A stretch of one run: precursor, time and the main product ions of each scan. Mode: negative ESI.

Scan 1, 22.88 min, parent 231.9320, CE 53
50.9823:721 108.0775:890 129.8830:910 146.0449:999

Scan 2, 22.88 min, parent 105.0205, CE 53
59.0136:999 71.0712:927 72.9359:982 84.0649:887

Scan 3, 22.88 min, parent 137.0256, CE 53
85.0815:165 93.0353:999 101.9226:178

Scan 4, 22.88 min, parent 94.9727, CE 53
50.8964:872 56.2463:956 64.5056:999

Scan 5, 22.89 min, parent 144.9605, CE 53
59.0099:766 68.0688:939 103.8838:987 115.8711:999

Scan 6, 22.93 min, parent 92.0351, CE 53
52.9916:30 55.5301:33 61.4282:33 63.6462:33 66.2217:35 68.2545:28 72.0560:38 92.0353:999

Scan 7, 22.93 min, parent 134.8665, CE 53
66.9301:54 89.0252:62 107.9316:69 134.8666:999

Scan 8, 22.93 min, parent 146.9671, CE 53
53.0808:33 61.9883:999 87.9258:48 89.0251:36 102.9496:53

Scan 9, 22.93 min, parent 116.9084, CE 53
99.9269:999

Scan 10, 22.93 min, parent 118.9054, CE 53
89.1660:956 89.1953:821 101.0595:931 102.1182:999

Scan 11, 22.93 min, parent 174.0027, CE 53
50.5920:41 52.5043:48 53.7314:54 61.9883:999 74.6535:51 79.6541:53 132.8921:64

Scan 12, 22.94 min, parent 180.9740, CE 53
50.9405:739 51.5168:811 59.6554:882 63.4664:999 69.2721:853 75.9187:958 114.8511:944 136.6035:978 165.3829:988

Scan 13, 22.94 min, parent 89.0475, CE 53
71.0140:999 87.0094:614

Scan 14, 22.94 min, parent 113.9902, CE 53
62.5404:923 67.0356:879 71.9813:936 72.8804:999 93.2927:970

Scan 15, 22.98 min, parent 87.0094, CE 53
50.7607:202 53.3974:190 87.0093:999

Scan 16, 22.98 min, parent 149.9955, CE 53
64.2203:869 82.4318:999 91.2076:896

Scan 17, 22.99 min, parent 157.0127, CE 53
89.0250:999 108.3219:165

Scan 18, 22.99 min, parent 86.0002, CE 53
58.8730:325 63.5914:373 68.6845:338 71.3892:385 77.7042:360 83.2093:396 86.0002:999

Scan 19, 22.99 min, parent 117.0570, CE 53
60.8876:445 61.0383:499 76.8761:463 93.0928:468 99.9268:999 117.0568:639

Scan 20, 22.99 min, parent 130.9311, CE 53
53.0442:866 70.0765:760 87.0458:999 94.9272:920 102.9943:931 117.0676:944

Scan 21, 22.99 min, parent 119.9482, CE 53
61.9882:999 65.5552:153 109.2377:161

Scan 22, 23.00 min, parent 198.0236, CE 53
56.0786:403 61.9881:999 63.9623:783 65.0606:443 124.8579:526 194.1395:484

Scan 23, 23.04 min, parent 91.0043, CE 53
78.2176:999

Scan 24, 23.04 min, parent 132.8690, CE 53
51.9026:55 86.1098:70 99.4657:71 111.5862:70 132.8692:999

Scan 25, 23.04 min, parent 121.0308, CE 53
52.7403:502 61.9883:848 70.6986:586 71.3687:512 71.4617:644 75.9731:535 83.5548:604 94.0306:999

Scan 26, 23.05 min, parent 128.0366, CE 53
50.9081:539 54.0702:514 62.9217:664 81.0987:696 83.8709:753 99.0475:999

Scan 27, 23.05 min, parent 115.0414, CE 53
57.6653:999 59.6051:974

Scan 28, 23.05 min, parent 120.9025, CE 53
76.0382:999 91.9788:808 108.0108:863

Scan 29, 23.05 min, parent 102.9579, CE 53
59.0137:999 73.0295:405 84.8387:218

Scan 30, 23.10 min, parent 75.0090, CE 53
53.3947:63 55.8843:79 63.6544:73 69.6577:86 71.0387:83 72.4311:75 75.0089:999

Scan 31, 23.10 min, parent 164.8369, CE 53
64.6735:673 101.3509:618 164.8378:999

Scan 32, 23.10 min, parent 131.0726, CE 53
56.7802:789 65.2556:898 96.2379:999

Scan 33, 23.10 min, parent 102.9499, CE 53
57.0343:235 59.0137:999 73.0296:333 92.0066:254

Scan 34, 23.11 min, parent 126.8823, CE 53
52.5726:268 54.3169:264 62.2852:275 68.8119:297 78.3173:294 82.9466:999 83.7638:295

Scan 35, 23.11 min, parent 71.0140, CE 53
64.5268:359 71.0139:999

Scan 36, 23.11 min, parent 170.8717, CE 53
55.9387:680 58.9704:675 63.5371:694 66.8379:874 84.5081:746 86.5553:816 91.9762:824 110.6883:812 131.4211:999

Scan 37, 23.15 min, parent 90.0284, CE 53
50.9119:44 59.5710:46 75.5098:57 84.5039:52 90.0285:999

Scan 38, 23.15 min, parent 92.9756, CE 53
53.1361:767 54.2506:737 79.0950:975 87.2064:999

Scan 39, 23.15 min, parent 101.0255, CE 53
50.1132:777 51.1794:789 60.5418:908 73.6220:999 82.2207:934 93.9920:989

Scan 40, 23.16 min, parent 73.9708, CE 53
54.2611:955 55.3907:999 55.3936:983

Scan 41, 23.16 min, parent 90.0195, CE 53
64.0936:919 67.2437:824 85.7782:999

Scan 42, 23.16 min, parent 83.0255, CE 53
63.7474:469 80.9993:545 83.0256:999

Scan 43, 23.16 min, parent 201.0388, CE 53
89.0250:999 128.8381:270 148.8912:302 180.1879:280 182.0567:266

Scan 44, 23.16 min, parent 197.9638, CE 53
61.9881:999 63.9624:608 65.6499:421 85.3053:479 103.5757:578 123.7457:570 129.4896:500 148.4910:568 183.4223:580

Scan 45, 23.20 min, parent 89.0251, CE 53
71.0139:29 87.0096:18 89.0252:999

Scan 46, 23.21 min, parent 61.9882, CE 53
61.9883:999

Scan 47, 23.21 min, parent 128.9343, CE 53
53.3016:407 53.8224:470 54.3812:309 65.7884:380 80.8600:398 82.3744:383 84.9437:999 90.3149:464

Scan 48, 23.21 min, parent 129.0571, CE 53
51.0749:194 73.2103:262 84.9436:999 92.0161:218 114.1802:239

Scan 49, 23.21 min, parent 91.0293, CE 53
64.6399:304 73.3152:288 75.6147:367 82.1963:325 91.0296:999

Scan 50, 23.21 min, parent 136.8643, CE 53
61.8965:193 93.0354:406 134.0863:182 136.8645:999

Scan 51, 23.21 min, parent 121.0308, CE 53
56.2082:99 70.5823:101 77.2424:114 85.7918:116 117.9789:106 121.0308:999

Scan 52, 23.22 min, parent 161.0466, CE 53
53.7085:838 54.3884:776 69.7217:930 75.3157:999 77.2220:868 81.9780:949 99.0357:966

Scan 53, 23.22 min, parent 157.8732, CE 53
50.7776:148 54.5120:148 57.2521:147 57.9757:999 67.4845:152 71.0001:161 76.5728:169 94.8974:181 122.3784:195

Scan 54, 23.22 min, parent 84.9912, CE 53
52.0003:322 53.9239:326 60.5772:377 62.4538:423 65.3867:357 66.4969:382 67.3083:379 75.6164:366 75.8138:360 84.9913:999

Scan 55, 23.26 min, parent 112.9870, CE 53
51.7484:25 55.6907:25 67.5560:28 68.9958:999 76.1965:28 76.5448:28 83.2439:33 84.1000:28 101.5207:31 112.9872:36

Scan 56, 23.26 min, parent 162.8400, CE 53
50.1360:95 50.7738:77 52.2412:85 54.1730:82 54.4912:79 55.5344:94 71.4851:110 91.9767:111 162.8403:999

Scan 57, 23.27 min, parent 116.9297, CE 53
50.9329:216 64.9115:251 73.0296:501 91.9743:294 93.1145:324 99.9267:999 116.9303:791

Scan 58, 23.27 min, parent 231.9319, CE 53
59.9356:714 75.0785:868 117.0624:955 147.8750:999 173.8636:883 185.9893:962

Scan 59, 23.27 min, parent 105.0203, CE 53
55.5294:781 56.2295:822 57.0025:871 71.0644:999 90.3864:929

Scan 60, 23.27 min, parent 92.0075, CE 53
52.5577:758 54.1163:738 54.6434:848 78.2068:882 84.3913:999

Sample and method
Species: Rattus norvegicus
MS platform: Thermo Q Exactive Orbitrap
Sample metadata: treatment: fluoxetine; material: serum; dose: 15 mg/kg/day; health: control (group housed); time: 3 weeks treatment; group: Control
Study: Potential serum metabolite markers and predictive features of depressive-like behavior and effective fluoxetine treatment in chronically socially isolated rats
